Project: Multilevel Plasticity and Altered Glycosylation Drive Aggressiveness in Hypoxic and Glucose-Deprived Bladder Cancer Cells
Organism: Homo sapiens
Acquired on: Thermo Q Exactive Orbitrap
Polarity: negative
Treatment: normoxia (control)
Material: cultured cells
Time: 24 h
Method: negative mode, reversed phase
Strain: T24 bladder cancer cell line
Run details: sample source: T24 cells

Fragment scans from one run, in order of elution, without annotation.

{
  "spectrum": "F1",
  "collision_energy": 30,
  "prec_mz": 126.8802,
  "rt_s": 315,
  "MZ": [94.8633,126.8804],
  "relInt": [5,100]
}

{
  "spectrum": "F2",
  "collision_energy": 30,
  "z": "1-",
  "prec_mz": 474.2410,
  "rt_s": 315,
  "MZ": [165.0373,165.0874,199.1704,200.1752,247.8280,341.3435,366.8324,424.2517],
  "relInt": [3,2,100,3,2,3,2,11]
}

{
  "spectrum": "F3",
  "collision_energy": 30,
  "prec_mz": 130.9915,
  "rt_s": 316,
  "MZ": [61.9872,102.9877],
  "relInt": [100,6]
}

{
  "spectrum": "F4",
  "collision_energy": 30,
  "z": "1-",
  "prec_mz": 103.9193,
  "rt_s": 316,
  "MZ": [59.0127,62.9657,87.9242,103.9193],
  "relInt": [3,3,7,100]
}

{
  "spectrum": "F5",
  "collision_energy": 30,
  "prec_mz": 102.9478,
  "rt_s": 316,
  "MZ": [50.6921,53.1233,53.1859,56.4612,58.4050,60.1390,74.8650,85.5875,87.9242],
  "relInt": [11,11,12,10,11,10,13,17,100]
}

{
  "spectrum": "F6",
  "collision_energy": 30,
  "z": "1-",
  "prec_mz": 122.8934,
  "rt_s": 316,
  "MZ": [78.9970,87.8807,87.9241,122.8935],
  "relInt": [53,11,17,100]
}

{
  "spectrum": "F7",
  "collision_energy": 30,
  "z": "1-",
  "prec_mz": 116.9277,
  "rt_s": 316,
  "MZ": [57.9395,59.0125,66.0085,73.0282,99.9248,116.9277],
  "relInt": [2,2,8,8,20,100]
}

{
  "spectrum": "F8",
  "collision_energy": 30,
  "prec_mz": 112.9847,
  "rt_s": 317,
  "MZ": [68.9946,112.9849],
  "relInt": [100,3]
}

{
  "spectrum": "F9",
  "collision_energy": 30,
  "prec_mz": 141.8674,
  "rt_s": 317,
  "MZ": [62.8858,103.9640,123.9015,141.8676],
  "relInt": [4,3,24,100]
}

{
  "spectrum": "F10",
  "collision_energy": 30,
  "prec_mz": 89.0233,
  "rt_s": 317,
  "MZ": [51.0996,56.4797,71.0127,89.0234],
  "relInt": [3,3,5,100]
}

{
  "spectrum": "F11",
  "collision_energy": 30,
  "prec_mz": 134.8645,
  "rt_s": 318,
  "MZ": [90.9970,130.8948,134.8647],
  "relInt": [3,1,100]
}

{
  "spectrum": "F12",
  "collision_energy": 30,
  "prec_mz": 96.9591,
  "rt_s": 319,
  "MZ": [78.9580,79.9563,96.9591],
  "relInt": [41,5,100]
}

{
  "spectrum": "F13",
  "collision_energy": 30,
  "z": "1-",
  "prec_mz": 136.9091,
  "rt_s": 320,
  "MZ": [92.9190,93.0334,93.9196,94.9763,108.0207,129.9556],
  "relInt": [100,16,3,2,3,2]
}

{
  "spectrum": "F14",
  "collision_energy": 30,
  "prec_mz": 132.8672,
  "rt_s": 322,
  "MZ": [68.9946,112.9847,115.0029,132.8672],
  "relInt": [6,2,2,100]
}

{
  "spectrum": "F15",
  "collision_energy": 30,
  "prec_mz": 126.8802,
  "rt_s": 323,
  "MZ": [53.1433,74.0881,93.3183,126.8802],
  "relInt": [5,7,7,100]
}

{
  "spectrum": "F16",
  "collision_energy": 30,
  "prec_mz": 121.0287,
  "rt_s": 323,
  "MZ": [61.9869,71.7517,78.4319,93.0336,109.4131,121.0286],
  "relInt": [4,4,3,7,3,100]
}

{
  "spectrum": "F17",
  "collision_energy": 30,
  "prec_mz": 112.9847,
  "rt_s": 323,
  "MZ": [68.9946,112.9845],
  "relInt": [100,4]
}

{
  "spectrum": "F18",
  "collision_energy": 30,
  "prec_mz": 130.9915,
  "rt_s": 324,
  "MZ": [61.9872],
  "relInt": [100]
}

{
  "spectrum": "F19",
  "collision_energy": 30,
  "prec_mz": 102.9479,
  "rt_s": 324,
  "MZ": [51.5741,78.5318,86.1321,87.9241],
  "relInt": [11,11,15,100]
}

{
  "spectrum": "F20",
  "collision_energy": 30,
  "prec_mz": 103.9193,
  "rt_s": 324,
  "MZ": [52.4622,61.9872,67.4027,87.9244,93.5198,103.9193],
  "relInt": [2,4,2,3,3,100]
}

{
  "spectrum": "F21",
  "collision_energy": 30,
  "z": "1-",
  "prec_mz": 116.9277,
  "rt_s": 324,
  "MZ": [59.0125,66.0085,73.0284,99.9248,116.9277],
  "relInt": [2,7,4,27,100]
}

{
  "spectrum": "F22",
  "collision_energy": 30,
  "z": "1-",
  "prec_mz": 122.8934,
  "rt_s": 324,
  "MZ": [53.9998,54.0109,78.9969,95.0128,122.8935],
  "relInt": [9,8,39,17,100]
}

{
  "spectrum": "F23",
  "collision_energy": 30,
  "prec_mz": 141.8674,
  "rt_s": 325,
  "MZ": [53.0557,76.0196,123.9011,141.8676],
  "relInt": [2,3,23,100]
}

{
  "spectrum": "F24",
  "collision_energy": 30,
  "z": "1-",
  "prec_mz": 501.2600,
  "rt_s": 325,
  "MZ": [61.9872],
  "relInt": [100]
}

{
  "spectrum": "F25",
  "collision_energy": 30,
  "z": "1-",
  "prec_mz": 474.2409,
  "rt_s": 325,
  "MZ": [78.9579,199.1704,200.1743,224.0699,424.2488],
  "relInt": [7,100,4,3,20]
}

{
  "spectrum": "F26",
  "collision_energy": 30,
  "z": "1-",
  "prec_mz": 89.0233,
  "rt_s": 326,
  "MZ": [59.0125,71.0123,77.6691,84.7291,89.0233],
  "relInt": [3,5,3,3,100]
}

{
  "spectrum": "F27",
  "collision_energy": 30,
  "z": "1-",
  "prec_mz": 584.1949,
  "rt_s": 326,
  "MZ": [57.9866,74.0870,78.9579,152.9953,164.9332,164.9764,165.0011,165.0751,168.0427,199.1700,210.0556,224.0697,480.1818,524.1739],
  "relInt": [3,3,100,3,3,4,3,4,5,25,8,18,4,22]
}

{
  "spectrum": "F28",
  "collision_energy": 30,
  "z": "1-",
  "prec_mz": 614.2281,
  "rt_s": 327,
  "MZ": [118.9655,146.9606,174.9559],
  "relInt": [13,100,92]
}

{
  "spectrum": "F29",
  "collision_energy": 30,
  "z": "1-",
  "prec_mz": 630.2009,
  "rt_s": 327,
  "MZ": [61.9871,78.9579,87.9243,101.9510,102.9478,103.9192,145.9414,146.9381,189.9318,190.9284,191.9467,199.1711,210.0544,224.0708,524.1732],
  "relInt": [7,17,12,20,100,2,21,91,7,21,7,2,2,2,4]
}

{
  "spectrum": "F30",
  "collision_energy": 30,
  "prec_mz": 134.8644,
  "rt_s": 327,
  "MZ": [60.9231,90.9233,90.9972,117.1084,134.8646],
  "relInt": [1,5,2,1,100]
}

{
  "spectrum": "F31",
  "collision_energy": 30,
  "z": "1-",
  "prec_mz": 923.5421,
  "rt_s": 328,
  "MZ": [78.9581,199.1704,200.1742,224.0700,424.2488,484.2703],
  "relInt": [5,100,4,4,29,7]
}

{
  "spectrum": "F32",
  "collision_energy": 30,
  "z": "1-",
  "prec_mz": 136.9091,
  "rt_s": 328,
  "MZ": [92.9190,92.9433,92.9930,93.0335,116.1172,123.9896],
  "relInt": [100,2,3,12,2,3]
}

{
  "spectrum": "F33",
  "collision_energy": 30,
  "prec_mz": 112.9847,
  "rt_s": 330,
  "MZ": [68.9946,112.9849],
  "relInt": [100,3]
}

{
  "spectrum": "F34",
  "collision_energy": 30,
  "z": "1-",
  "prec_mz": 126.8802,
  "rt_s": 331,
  "MZ": [51.3281,70.4544,81.7553,126.8803],
  "relInt": [3,4,5,100]
}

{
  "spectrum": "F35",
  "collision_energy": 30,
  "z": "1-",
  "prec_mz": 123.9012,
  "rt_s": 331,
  "MZ": [51.6500,60.4713,87.9242,93.6262,123.9010],
  "relInt": [13,16,100,15,71]
}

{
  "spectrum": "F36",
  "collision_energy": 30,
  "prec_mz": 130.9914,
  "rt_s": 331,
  "MZ": [61.9872,102.9880],
  "relInt": [100,4]
}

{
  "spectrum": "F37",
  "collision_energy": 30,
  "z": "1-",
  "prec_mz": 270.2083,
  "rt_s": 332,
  "MZ": [61.9871,90.9537,142.9594,165.0175,165.1140,209.1914,252.1988,253.1812,270.2086],
  "relInt": [3,2,3,3,2,55,5,25,100]
}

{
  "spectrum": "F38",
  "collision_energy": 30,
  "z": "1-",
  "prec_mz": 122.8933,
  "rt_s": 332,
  "MZ": [62.9225,78.9971,95.0131,122.8932],
  "relInt": [6,10,13,100]
}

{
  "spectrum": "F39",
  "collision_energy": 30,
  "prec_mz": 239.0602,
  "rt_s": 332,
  "MZ": [74.9897,91.0211,101.9241,144.8712,147.9166,148.9203,165.0272,181.8977,183.9122,223.0289,224.0282,235.1471],
  "relInt": [4,11,13,4,8,9,2,3,2,100,7,2]
}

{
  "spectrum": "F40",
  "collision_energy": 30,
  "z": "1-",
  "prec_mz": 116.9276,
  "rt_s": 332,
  "MZ": [66.0087,73.0284,99.9249,100.9258,116.9278],
  "relInt": [4,3,27,2,100]
}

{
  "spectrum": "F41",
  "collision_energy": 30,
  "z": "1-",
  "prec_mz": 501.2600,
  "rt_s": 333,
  "MZ": [61.9872],
  "relInt": [100]
}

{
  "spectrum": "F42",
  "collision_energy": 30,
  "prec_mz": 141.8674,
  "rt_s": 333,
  "MZ": [51.4631,52.6700,52.7944,53.1365,59.1399,64.1948,70.0263,71.1503,92.6296,98.7508,108.1765,123.9010,129.4502,141.8675],
  "relInt": [3,3,3,3,3,3,3,3,3,3,3,18,3,100]
}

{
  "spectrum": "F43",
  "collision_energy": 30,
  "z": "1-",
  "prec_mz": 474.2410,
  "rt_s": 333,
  "MZ": [78.9578,168.0435,199.1705,420.8785,424.2503,431.9954],
  "relInt": [5,3,100,2,25,3]
}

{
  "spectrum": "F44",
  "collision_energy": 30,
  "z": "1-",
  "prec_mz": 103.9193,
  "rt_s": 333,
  "MZ": [53.1123,57.1268,60.3638,62.2352,63.5542,66.1180,79.3842,87.9243,97.7845,103.9193],
  "relInt": [3,3,3,3,3,3,3,6,3,100]
}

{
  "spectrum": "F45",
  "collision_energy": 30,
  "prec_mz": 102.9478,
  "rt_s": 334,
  "MZ": [59.0127,82.0129,87.9243],
  "relInt": [11,10,100]
}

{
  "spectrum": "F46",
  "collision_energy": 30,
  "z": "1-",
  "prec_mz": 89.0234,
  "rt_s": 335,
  "MZ": [54.4819,55.9266,86.8054,89.0234],
  "relInt": [3,3,3,100]
}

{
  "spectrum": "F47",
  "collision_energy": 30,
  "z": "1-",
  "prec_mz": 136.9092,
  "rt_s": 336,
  "MZ": [84.1109,87.9244,92.9190,93.0337,108.0210],
  "relInt": [3,5,100,8,4]
}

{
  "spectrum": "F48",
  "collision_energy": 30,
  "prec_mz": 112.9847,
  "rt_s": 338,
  "MZ": [68.9946,112.9845],
  "relInt": [100,2]
}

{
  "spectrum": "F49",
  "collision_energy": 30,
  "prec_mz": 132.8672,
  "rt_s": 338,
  "MZ": [61.9870,68.9944,89.8882,112.9851,132.8671],
  "relInt": [2,7,1,2,100]
}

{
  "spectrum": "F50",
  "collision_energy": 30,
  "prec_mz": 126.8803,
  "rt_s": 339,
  "MZ": [90.0267,115.9896,126.8804],
  "relInt": [5,5,100]
}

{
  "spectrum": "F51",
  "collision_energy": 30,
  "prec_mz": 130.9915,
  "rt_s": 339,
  "MZ": [61.9872,102.9879],
  "relInt": [100,4]
}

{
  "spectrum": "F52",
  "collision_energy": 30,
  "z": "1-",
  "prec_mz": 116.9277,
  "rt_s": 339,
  "MZ": [53.0486,59.0125,59.9665,66.0086,72.0704,73.0283,99.9249,116.9277],
  "relInt": [1,3,1,2,1,3,24,100]
}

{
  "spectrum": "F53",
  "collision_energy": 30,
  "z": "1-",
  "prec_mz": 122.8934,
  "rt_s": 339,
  "MZ": [51.9928,53.8984,76.0162,76.9678,87.9242,95.0123,122.8933],
  "relInt": [9,15,11,10,14,13,100]
}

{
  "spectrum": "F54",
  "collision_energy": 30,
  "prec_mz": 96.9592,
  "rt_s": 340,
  "MZ": [78.9579,79.9562,96.9591],
  "relInt": [38,6,100]
}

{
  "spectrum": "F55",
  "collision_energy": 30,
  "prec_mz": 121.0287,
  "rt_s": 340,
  "MZ": [61.9870,89.9499,93.0336,121.0289],
  "relInt": [4,4,8,100]
}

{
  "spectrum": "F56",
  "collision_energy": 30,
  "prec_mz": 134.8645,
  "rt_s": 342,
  "MZ": [90.9233,90.9974,134.8647],
  "relInt": [2,1,100]
}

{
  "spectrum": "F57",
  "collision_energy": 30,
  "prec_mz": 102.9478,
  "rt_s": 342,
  "MZ": [53.1640,57.2158,59.0125,63.4867,67.4777,74.5601,78.4659,87.9244,94.2977],
  "relInt": [15,14,17,14,16,15,15,100,15]
}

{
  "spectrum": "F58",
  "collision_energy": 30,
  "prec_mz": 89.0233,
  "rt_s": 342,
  "MZ": [51.1238,89.0234],
  "relInt": [3,100]
}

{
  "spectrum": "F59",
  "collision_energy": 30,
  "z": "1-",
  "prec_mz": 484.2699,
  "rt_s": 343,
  "MZ": [61.9871,74.0399,78.9578,94.9584,133.0029,165.0138,199.1703,268.8048,309.0275,424.2502,432.0112],
  "relInt": [5,2,6,2,3,5,100,3,3,27,3]
}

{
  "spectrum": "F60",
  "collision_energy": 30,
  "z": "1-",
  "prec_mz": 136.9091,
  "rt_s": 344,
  "MZ": [83.9625,87.9241,92.9190,93.0337,97.8601,108.0205,108.9366,118.9523],
  "relInt": [3,4,100,24,3,5,5,4]
}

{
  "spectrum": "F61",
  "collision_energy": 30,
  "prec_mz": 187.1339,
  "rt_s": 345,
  "MZ": [61.9872,122.8937,141.1279,141.8677,159.8786,187.1342],
  "relInt": [17,4,6,100,4,2]
}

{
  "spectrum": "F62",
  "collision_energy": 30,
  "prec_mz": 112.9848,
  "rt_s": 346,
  "MZ": [68.9946,112.9847],
  "relInt": [100,3]
}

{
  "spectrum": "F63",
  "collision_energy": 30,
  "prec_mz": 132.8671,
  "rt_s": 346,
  "MZ": [51.9800,63.9913,68.9945,74.9403,89.9718,132.8672],
  "relInt": [1,1,7,1,2,100]
}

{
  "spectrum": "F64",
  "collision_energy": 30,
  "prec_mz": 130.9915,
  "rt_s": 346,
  "MZ": [61.9872,102.9878],
  "relInt": [100,4]
}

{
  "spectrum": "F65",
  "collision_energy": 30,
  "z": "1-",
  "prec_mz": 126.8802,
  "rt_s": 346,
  "MZ": [59.9503,79.9436,102.8552,104.8789,108.0890,126.8803],
  "relInt": [5,5,6,7,7,100]
}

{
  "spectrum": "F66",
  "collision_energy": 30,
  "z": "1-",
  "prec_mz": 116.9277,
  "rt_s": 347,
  "MZ": [63.0761,66.0085,73.0285,90.0086,99.9249,108.9988,116.9278],
  "relInt": [1,7,2,2,28,1,100]
}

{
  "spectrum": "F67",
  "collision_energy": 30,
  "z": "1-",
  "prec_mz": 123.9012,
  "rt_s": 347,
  "MZ": [60.9388,87.9242,105.9351,123.9012],
  "relInt": [19,100,23,33]
}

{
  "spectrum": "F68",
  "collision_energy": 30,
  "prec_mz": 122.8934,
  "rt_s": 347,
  "MZ": [78.9966,87.9242,95.0128,122.8936],
  "relInt": [20,14,14,100]
}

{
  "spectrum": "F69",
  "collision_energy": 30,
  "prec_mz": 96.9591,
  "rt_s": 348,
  "MZ": [78.9579,79.9562,96.9591],
  "relInt": [33,5,100]
}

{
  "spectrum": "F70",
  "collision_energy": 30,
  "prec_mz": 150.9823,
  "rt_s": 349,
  "MZ": [61.9870,63.0020,94.9917,103.9193,104.9269,106.9561,106.9921,122.9511,136.0159],
  "relInt": [4,35,3,2,4,3,100,9,24]
}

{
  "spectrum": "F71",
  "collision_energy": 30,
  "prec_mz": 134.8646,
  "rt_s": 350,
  "MZ": [84.9368,90.9234,90.9971,91.9223,92.1196,93.0336,134.8647],
  "relInt": [1,2,2,2,1,1,100]
}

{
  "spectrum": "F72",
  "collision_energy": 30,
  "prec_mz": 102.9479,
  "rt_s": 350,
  "MZ": [53.8414,54.1340,67.3443,79.0901,87.9241,89.6913,92.6266,99.1901],
  "relInt": [11,11,11,13,100,13,20,14]
}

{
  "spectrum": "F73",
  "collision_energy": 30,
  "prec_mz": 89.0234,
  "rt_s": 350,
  "MZ": [53.4644,54.2946,54.8385,57.8903,87.4286,89.0234],
  "relInt": [3,3,3,4,3,100]
}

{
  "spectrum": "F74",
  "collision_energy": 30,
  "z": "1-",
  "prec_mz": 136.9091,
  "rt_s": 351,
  "MZ": [59.9524,67.9587,81.9291,92.9190,93.0334,93.8798,108.0205,114.0331,123.9898],
  "relInt": [2,3,3,100,13,3,4,3,3]
}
